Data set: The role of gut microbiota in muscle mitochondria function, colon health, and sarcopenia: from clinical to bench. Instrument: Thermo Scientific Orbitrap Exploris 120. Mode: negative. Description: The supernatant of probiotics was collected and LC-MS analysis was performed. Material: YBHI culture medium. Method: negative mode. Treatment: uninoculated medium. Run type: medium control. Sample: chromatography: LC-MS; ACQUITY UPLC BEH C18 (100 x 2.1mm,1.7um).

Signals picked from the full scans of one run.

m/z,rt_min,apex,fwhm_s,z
217.0,0.24,7.2e6,3,1
203.0,0.24,6.9e6,3,-
143.0,0.24,5.9e6,3,1
187.0,0.25,8.5e7,3,1
293.1,0.25,2.0e7,3,1
293.2,0.25,5.4e6,3,-
226.0,0.25,4.2e6,3,1
173.0,0.25,3.9e6,3,-
321.0,0.25,3.7e6,3,1
311.2,0.26,6.9e7,2,1
339.2,0.26,5.4e7,3,1
326.2,0.26,1.5e7,3,1
297.2,0.27,2.7e7,3,1
309.0,0.27,2.5e7,3,1
212.0,0.27,4.4e6,3,-
240.0,0.28,1.8e7,3,1
127.0,0.29,1.2e7,3,-
223.0,0.29,3.2e6,3,1
158.1,0.31,9.4e7,3,1
374.2,0.31,3.8e6,4,1
239.1,0.32,1.7e7,3,-
301.1,0.32,8.2e6,3,1
182.0,0.32,8.0e6,3,1
195.1,0.32,5.1e6,2,-
83.0,0.32,3.9e6,3,-
255.2,0.33,2.8e7,3,1
121.0,0.33,2.4e7,2,1
111.0,0.33,2.0e7,3,-
144.0,0.33,1.1e7,2,1
315.1,0.33,7.4e6,2,-
137.0,0.33,5.5e6,3,-
129.1,0.34,2.9e7,3,-
283.3,0.34,2.4e7,3,1
157.1,0.34,9.1e6,3,-
171.1,0.34,7.0e6,3,-
281.2,0.34,5.9e6,3,-
199.2,0.34,5.7e6,3,-
228.1,0.34,4.6e6,2,-
293.2,0.34,4.4e6,3,1
147.0,0.35,5.5e6,3,-
